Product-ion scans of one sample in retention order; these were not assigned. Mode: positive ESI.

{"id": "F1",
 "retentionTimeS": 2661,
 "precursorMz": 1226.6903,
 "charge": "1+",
 "mz": [1209.1644,1207.8318,1200.0049,1197.8320,1180.4061,1164.7648,1141.4926,1139.7074,1133.0164,1126.7468,1122.5634,1082.7251,1080.5712,1018.4092,970.3081,967.4039,914.4865,910.6746,909.5328,908.7333,895.9878,878.9370,876.9099,853.6968,821.5341,812.6849,741.8284,714.7148,626.1464,625.4887,565.4788,502.4694,464.1036,341.2690,323.2305,309.3456],
 "rel": [14,20,6,15,12,8,15,23,9,11,11,8,13,12,6,13,11,6,100,24,10,18,16,12,8,9,11,9,6,61,15,9,14,25,17,16]}

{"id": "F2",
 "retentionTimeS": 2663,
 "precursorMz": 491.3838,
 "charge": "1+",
 "mz": [482.8134,474.3781,473.5009,472.8609,455.5490,449.5475,447.4315,445.4374,435.3466,434.3965,433.3745,431.4794,417.4503,403.3407,311.3755,151.1626],
 "rel": [7,18,100,7,10,4,4,3,13,7,18,23,6,5,4,4]}

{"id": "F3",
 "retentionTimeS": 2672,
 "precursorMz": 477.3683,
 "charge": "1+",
 "mz": [460.3121,459.4373,458.5304,445.3927,442.3793,441.5149,435.5291,421.1039,419.4263,418.4522,417.3766,416.4191,403.3016,305.2997,269.1563,193.0653,191.1407],
 "rel": [26,100,11,10,3,8,6,19,13,5,12,4,5,3,3,3,3]}

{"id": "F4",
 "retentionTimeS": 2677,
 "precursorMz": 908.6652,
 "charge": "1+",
 "mz": [891.7461,890.5975,648.6796,515.4755,487.4114,255.1775,227.1221],
 "rel": [30,6,3,4,3,100,63]}

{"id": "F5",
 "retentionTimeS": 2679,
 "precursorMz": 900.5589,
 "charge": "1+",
 "mz": [883.7743,882.6031,870.8765,865.9020,857.7643,849.8672,842.5490,841.7991,840.7241,826.8635,824.8213,815.7318,813.7902,812.7351,809.5494,806.7573,799.7201,780.9492,753.6088,734.5677,715.8077,714.2979,697.3127,669.6227,643.7643,608.4003,589.1387,577.3988,569.4612,556.3319,478.5653,430.4965,398.4623,333.2643,293.9477,286.9948],
 "rel": [100,78,18,14,11,13,99,58,28,14,19,43,27,13,29,13,32,27,22,18,61,11,14,18,13,13,16,22,16,15,19,24,17,14,11,24]}

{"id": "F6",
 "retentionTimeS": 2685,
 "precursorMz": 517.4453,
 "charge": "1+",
 "mz": [502.5125,499.4964,445.4890,405.3654,363.3633],
 "rel": [13,4,5,100,15]}

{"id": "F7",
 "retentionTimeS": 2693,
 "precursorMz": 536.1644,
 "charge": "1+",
 "mz": [503.1053,415.0351,359.0272,344.9749,341.0168,326.9641,299.0608,281.0502,239.0940,225.0419,223.0627,221.0834,167.0549,149.0443,104.1068],
 "rel": [3,46,14,20,8,5,100,59,6,4,11,10,14,52,7]}

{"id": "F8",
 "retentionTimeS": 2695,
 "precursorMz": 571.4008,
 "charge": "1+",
 "mz": [396.3712,395.3690,371.3610,370.3574,369.3546,368.3512,329.3256,313.2999,312.2970,311.2933,133.0857,124.1198,123.1165],
 "rel": [4,5,12,100,88,37,3,8,8,6,5,20,40]}

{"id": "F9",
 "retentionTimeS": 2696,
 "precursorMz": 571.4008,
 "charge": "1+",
 "mz": [562.8682,554.4550,553.3100,535.4172,527.4545,515.4197,513.3184,512.3163,511.3436,497.4413,487.4182,486.4223,452.4607,443.1509,441.0748,396.4161,372.2938,371.3413,370.3515,369.3806,368.3783,329.4038,312.2934],
 "rel": [18,18,62,4,4,6,6,3,10,3,4,3,3,3,4,5,4,21,100,97,52,4,6]}

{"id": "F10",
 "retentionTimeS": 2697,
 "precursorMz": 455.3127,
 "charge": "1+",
 "mz": [438.4294,437.4108,436.4682,427.5048,423.4724,422.4336,419.5056,413.4464,411.4585,409.4099,399.4222,397.4242,395.1010,385.3808,383.3026,381.3232,379.3193,377.3706,373.2225,371.3191,369.8046,365.3933,329.1636,315.2167,313.3613,307.2751,287.3333,267.2717,245.2343,239.2399,217.1261,216.2246,183.1839,155.1414],
 "rel": [36,100,13,5,16,14,7,34,7,8,14,9,28,6,5,8,5,6,5,12,5,6,15,15,6,5,4,8,9,12,13,5,7,5]}

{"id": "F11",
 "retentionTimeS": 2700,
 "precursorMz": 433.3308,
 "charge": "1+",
 "mz": [416.4081,415.4303,377.3828,375.3838,373.4384,363.4252,349.3182,345.2667,335.3210,322.9509,320.9511,318.9127,317.3461,307.2054,293.1749,289.0999,279.3440,275.1830,274.3377,210.9240,209.0784,149.0250,141.0563,127.0471,85.0972],
 "rel": [10,25,6,4,3,5,5,4,6,28,46,6,3,39,47,100,3,79,8,5,4,7,64,59,26]}

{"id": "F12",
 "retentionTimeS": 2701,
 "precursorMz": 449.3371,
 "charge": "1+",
 "mz": [433.2313,432.3932,431.4955,430.5012,417.5104,414.4056,403.4236,393.3930,391.4298,389.4255,365.3977,193.2299,151.1993,109.1140],
 "rel": [6,12,100,6,4,4,9,13,16,11,3,4,4,4]}

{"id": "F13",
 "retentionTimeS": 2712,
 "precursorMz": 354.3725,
 "mz": [337.3788,336.3234,312.3457,296.3367,295.3245,277.3287],
 "rel": [7,12,4,100,31,5]}

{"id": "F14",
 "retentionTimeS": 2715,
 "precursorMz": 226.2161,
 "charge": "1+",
 "mz": [209.2500,208.1250,184.2079,167.2050,166.1134,163.1682,152.1898,150.1012,141.1828,100.1346],
 "rel": [24,43,7,100,54,3,3,13,14,14]}

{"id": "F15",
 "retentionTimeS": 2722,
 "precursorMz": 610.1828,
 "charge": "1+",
 "mz": [418.9941,415.0353,400.9835,355.0688,344.9750,299.0609,285.0089,283.2625,281.0504,266.9982,256.2345,255.2310,239.0940,227.1996,225.0424,221.0835,167.0548,149.0444],
 "rel": [8,10,13,100,6,26,37,4,15,5,3,12,18,4,3,29,7,20]}

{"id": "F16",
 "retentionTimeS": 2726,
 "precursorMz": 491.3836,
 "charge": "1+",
 "mz": [482.8551,474.4151,473.4657,459.3576,455.5041,445.5040,435.4097,434.4761,433.4678,431.4149,417.3040,403.1636,391.4603,375.4307,123.0290],
 "rel": [4,6,100,4,9,4,9,10,9,25,8,6,3,3,4]}

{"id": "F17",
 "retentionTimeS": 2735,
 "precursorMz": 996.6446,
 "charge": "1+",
 "mz": [979.9067,979.0164,975.6592,966.6304,965.9670,961.5322,960.8375,956.2772,940.6824,938.7903,936.7928,923.6204,912.5692,911.5466,890.9565,880.5426,869.5280,862.6381,846.6940,844.8688,830.7739,819.7277,810.6910,685.3943,676.1190,667.3603,594.3417,562.6157,492.5162,457.2703,441.5255,403.2834,369.3214,348.9377,264.3257,255.2657],
 "rel": [48,100,66,48,44,21,51,18,24,26,40,27,61,38,35,30,30,24,39,32,23,21,18,23,21,24,25,20,20,21,22,18,36,22,26,41]}

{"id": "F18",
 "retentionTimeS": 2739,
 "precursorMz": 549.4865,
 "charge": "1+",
 "mz": [541.1034,532.5619,531.4943,517.5941,513.5623,494.3523,493.2905,491.4570,489.4416,475.5174,461.4610,321.2511,265.2189,239.1744,237.2039,211.1404],
 "rel": [7,5,46,4,5,6,100,4,11,4,3,5,11,4,8,7]}

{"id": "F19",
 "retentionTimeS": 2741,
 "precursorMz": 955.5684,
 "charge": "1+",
 "mz": [946.2098,938.8226,937.7108,936.7424,926.9219,923.7937,915.4324,910.9678,907.8669,897.2162,896.1780,895.5560,894.9442,893.6414,892.8497,881.6847,871.6489,870.6417,868.4952,865.7061,857.6560,854.7352,843.7311,839.7269,835.8373,813.7092,796.4540,783.4154,696.7151,695.6633,677.5005,663.5453,649.4940,513.5621,389.2859,283.0093],
 "rel": [7,23,39,8,7,7,8,12,7,11,9,15,8,8,10,10,9,41,12,8,7,13,11,8,8,8,11,8,15,100,17,7,19,6,7,22]}

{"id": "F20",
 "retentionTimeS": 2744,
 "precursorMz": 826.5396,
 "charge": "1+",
 "mz": [818.0955,809.7214,808.6426,806.4382,800.4971,794.6554,791.7527,782.5885,770.7787,768.7964,767.7134,766.7231,741.5515,739.6588,738.7644,731.8506,728.7147,713.0675,697.5302,696.6548,652.9696,641.7094,627.7633,620.6240,619.7836,605.7328,568.4241,559.3444,548.5280,542.5253,473.3192,442.4265,439.0951,383.1576,227.2087,184.0561],
 "rel": [3,5,22,6,6,4,9,5,6,10,26,11,28,43,4,4,5,4,5,6,4,18,14,4,5,5,5,5,4,4,3,3,4,3,3,100]}

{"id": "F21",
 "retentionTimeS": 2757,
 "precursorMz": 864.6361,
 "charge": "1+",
 "mz": [847.7839,846.9250,805.6455,515.5078,509.2260,487.4045,463.3091,255.1873,227.7699,227.1176],
 "rel": [38,5,3,5,25,4,10,100,4,66]}

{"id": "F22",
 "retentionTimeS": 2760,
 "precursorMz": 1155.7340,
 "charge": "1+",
 "mz": [1137.9572,1123.8914,1115.4171,1113.9446,1096.0592,1094.0842,1077.9194,1070.9362,1068.7972,1054.5697,993.7728,937.8392,933.6826,931.7491,927.8087,926.9318,925.8120,899.7317,895.6305,833.6028,832.5536,821.7911,820.7257,808.5724,795.7646,777.7329,771.4592,701.6450,684.6763,680.9503,589.1595,555.4795,541.6464,525.6310,523.1584,521.2316],
 "rel": [100,43,60,23,33,91,56,80,35,32,29,35,61,17,35,47,43,44,30,24,52,21,49,55,77,58,39,44,18,22,32,39,24,31,47,15]}

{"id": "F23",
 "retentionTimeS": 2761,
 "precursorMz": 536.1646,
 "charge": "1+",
 "mz": [415.0351,359.0273,344.9750,341.0166,326.9644,299.0608,281.0502,239.0940,225.0420,223.0628,221.0833,167.0548,149.0443,147.0651,104.1067],
 "rel": [36,16,26,8,6,100,61,6,5,10,12,16,56,3,4]}

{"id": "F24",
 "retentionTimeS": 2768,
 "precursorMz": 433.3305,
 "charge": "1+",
 "mz": [416.4411,415.4451,375.4632,349.3978,322.9682,321.9402,320.9880,319.0003,311.3288,307.2587,306.0385,293.1827,289.1922,275.1168,210.9236,195.1018,177.2141,149.0757,141.0814,127.0976,99.0811,85.1184],
 "rel": [6,27,5,4,29,3,41,6,3,30,3,26,100,99,3,22,4,10,52,47,13,20]}

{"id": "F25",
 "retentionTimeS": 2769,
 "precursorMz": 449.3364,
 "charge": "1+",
 "mz": [432.4872,431.4062,413.4517,407.4798,393.3347,391.3939,389.3665,309.2462,165.1494,151.1471,123.0472,109.0984],
 "rel": [5,100,8,3,9,12,5,3,5,4,7,5]}

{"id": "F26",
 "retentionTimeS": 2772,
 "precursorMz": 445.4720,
 "mz": [429.0811,427.3942,314.3730,307.3318,289.1072,139.1280,132.0771],
 "rel": [44,11,100,5,4,3,64]}

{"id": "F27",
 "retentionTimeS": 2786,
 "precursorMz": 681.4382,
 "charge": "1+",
 "mz": [677.0692,628.7430,557.4694,556.4688,309.2758,281.2436,253.2170,228.2021,227.1995,185.0753,184.0727,133.0866,106.8943],
 "rel": [3,3,30,33,4,4,4,4,15,9,100,3,3]}

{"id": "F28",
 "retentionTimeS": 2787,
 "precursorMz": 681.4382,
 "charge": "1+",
 "mz": [673.1305,669.5894,664.6570,663.6356,662.6326,649.5345,646.6172,645.5690,639.6215,637.4820,636.8560,634.6095,625.5150,623.4786,621.6891,607.5421,597.6349,593.5462,557.6389,556.6547,549.5935,540.5577,527.6307,515.3189,475.5210,419.3992,369.4008,367.3894,363.4174,309.2984,253.2214,228.1673,227.1948,197.2270,185.0770,184.0858],
 "rel": [42,14,39,97,39,23,13,48,15,10,14,10,39,32,19,18,13,13,85,100,15,11,11,10,11,27,15,10,14,11,9,13,11,9,15,60]}

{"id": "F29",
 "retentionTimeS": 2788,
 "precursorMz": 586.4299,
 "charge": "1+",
 "mz": [452.1557,296.8301,266.7822,245.1500,199.8521,154.1198,149.0591,140.1431,115.9121,107.0217,98.9383,95.0851],
 "rel": [75,73,59,80,80,89,82,100,55,58,62,66]}

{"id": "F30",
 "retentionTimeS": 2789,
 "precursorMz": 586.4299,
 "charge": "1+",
 "mz": [577.8673,577.1426,571.9755,569.4207,568.6229,556.4730,554.4990,551.7122,550.7234,544.2784,543.3597,542.5063,540.7904,533.4713,531.2639,530.4554,528.3849,527.2801,526.4112,504.5467,502.4013,499.4526,498.5999,474.5568,460.3973,455.3049,447.5239,432.2895,401.3884,387.3135,379.2184,372.3369,371.3617,349.3794,335.2908,320.1326],
 "rel": [6,6,9,64,100,5,23,5,13,7,4,5,5,5,6,14,10,6,9,5,4,4,5,24,8,8,7,5,5,5,5,4,6,4,6,4]}

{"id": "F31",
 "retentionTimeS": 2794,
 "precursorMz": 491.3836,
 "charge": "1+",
 "mz": [474.4651,473.5314,472.8771,445.5103,435.4905,434.4850,433.5048,432.8916,417.5095,403.3344,391.4258,389.4647,379.4455,271.2549,151.1839,123.0262],
 "rel": [10,100,11,7,11,8,7,5,5,4,3,4,3,3,4,5]}

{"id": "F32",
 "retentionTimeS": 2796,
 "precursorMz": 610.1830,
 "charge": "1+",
 "mz": [418.9936,415.0349,400.9832,355.0683,344.9750,299.0605,285.0085,281.0501,266.9979,239.0938,221.0832,167.0546,149.0442],
 "rel": [8,10,11,100,4,21,26,12,4,16,25,5,15]}

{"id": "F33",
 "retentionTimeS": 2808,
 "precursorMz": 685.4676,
 "mz": [685.4720,626.4514,554.6092,544.4413,490.0515,476.0005,430.0879,429.0876,419.9950,416.0360,401.9831,400.9809,360.0276,359.0275,356.0695,355.0687,342.0174,341.0167,300.0617,299.0604,295.1046,286.0074,285.0087,281.0500,241.2145,240.0951,239.0937,227.2009,226.0418,225.0418,223.0631,222.0842,221.0834,184.0728,167.0547,149.0441],
 "rel": [8,7,5,8,8,11,100,56,5,5,10,6,80,82,77,56,43,41,10,15,8,6,10,13,7,10,23,6,13,35,8,16,42,24,9,26]}

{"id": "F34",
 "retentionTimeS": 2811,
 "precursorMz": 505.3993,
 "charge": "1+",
 "mz": [497.4357,496.8223,488.4164,487.4388,473.3844,469.5615,459.4786,449.3638,447.5192,445.4554,431.4056,417.2617,407.3266,403.3996,283.0312,281.0532],
 "rel": [4,12,7,100,8,12,5,6,7,10,4,6,9,4,8,3]}

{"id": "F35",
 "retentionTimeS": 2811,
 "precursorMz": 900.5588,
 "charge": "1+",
 "mz": [831.7103,818.9795,679.2259,556.8957,362.8582,323.3807,309.2774,281.2460,276.2285,273.2971,257.2762,237.2820,227.1935,184.0726,133.0856,106.8930],
 "rel": [9,11,10,9,7,10,100,91,8,10,7,7,9,95,25,9]}

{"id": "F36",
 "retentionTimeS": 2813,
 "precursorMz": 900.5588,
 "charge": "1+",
 "mz": [892.4205,883.8359,882.8556,872.9563,870.5374,868.6659,865.6897,864.0740,842.7473,841.7521,840.5248,839.6434,818.6666,816.7125,813.4877,802.6639,788.0300,782.6791,780.6089,762.6948,750.5874,715.9337,698.8801,689.9731,677.1140,655.5674,646.2156,606.6823,602.3643,599.4735,515.4370,359.3239,310.1146,309.2876,287.3007,281.2735],
 "rel": [19,84,61,19,16,37,12,14,14,20,36,31,12,11,65,18,14,11,17,15,16,41,23,11,15,13,16,12,10,11,11,11,20,100,12,80]}

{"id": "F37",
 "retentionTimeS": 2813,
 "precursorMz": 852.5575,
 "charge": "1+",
 "mz": [812.7385,765.4388,685.8356,646.2857,538.7337,462.0396,437.2027,380.7479,379.6726,351.8123,312.2076,302.8651,286.9884,251.1202,223.9717,184.0723,162.1644,147.8641,147.8607,129.1583,97.1201],
 "rel": [6,99,6,5,5,4,6,4,5,5,5,5,9,6,6,100,5,3,3,4,4]}

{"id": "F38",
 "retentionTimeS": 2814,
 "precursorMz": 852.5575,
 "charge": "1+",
 "mz": [844.1361,835.6689,834.6731,820.8839,817.7954,816.8514,794.6946,793.6573,792.6908,792.0453,789.4332,778.9941,776.7839,767.6208,766.4838,765.5146,711.8370,698.6946,667.6124,599.5347,573.4841,286.9941,227.1891],
 "rel": [5,15,28,6,3,4,8,12,5,3,4,4,4,5,11,100,4,5,13,4,5,19,5]}

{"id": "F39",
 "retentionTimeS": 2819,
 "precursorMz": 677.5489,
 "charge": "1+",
 "mz": [186.0769,185.0763,184.0727],
 "rel": [13,29,100]}

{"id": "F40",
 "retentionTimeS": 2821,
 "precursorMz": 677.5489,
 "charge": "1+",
 "mz": [659.5732,186.0128,184.9942,184.0182],
 "rel": [24,16,36,100]}

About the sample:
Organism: Homo sapiens
Mass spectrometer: LTQ Orbitrap Velos
Time: 0 h
Material: primary lung fibroblasts
Method: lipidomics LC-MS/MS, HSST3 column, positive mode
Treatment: mock infection (control)
Dataset: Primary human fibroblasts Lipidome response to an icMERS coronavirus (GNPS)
